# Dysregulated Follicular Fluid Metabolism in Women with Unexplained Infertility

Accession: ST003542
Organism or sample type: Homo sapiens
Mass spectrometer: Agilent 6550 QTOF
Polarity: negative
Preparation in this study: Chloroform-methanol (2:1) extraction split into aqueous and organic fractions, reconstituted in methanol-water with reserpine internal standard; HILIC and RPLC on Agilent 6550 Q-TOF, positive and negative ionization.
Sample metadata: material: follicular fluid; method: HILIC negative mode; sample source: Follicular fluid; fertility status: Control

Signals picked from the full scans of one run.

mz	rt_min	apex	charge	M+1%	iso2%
217.8604	19.46	9.2e2	-	-	-
210.9493	19.46	8.0e2	-	-	-
203.8435	19.46	4.6e2	-	-	-
129.8672	19.46	4.5e2	-	-	-
202.8021	19.50	8.0e2	-	-	-
170.9863	19.50	4.4e2	-	-	-
365.0232	19.50	4.4e2	-	-	-
339.0134	19.50	3.9e2	-	-	-
148.9489	19.52	4.3e2	-	-	-
134.9873	19.52	3.1e2	-	-	-
143.8657	19.53	7.8e2	-	-	-
265.8470	19.55	5.9e2	-	-	-
121.0289	19.55	5.5e2	-	-	-
341.0123	19.55	3.5e2	-	-	-
186.9121	19.55	3.2e2	-	-	-
110.9084	19.58	8.4e2	-	-	-
124.9907	19.58	6.0e2	-	-	-
181.8980	19.58	5.5e2	-	-	-
207.9306	19.60	6.6e2	-	-	-
267.8461	19.60	5.1e2	-	-	-
266.8007	19.60	3.7e2	-	-	-
186.8751	19.60	3.5e2	-	-	-
182.9536	19.60	3.4e2	-	-	-
200.9204	19.62	6.3e2	-	-	-
154.9642	19.62	5.8e2	-	-	-
304.0540	19.63	8.9e2	-	-	-
281.0692	19.63	7.4e2	-	-	-
158.9782	19.63	5.3e2	-	-	-
361.0091	19.63	5.2e2	-	-	-
315.8352	19.63	4.6e2	-	-	-
204.0853	19.65	7.7e2	-	-	-
255.2298	19.65	5.5e2	-	-	-
258.7646	19.65	2.7e2	-	-	-
554.1228	19.69	5.1e2	-	-	-
129.8928	19.69	4.6e2	-	-	-
415.5744	19.69	4.3e2	-	-	-
171.0202	19.69	3.7e2	-	-	-
146.0455	19.69	3.2e2	-	-	-
229.8744	19.70	4.3e2	-	-	-
202.1066	19.70	3.2e2	-	-	-
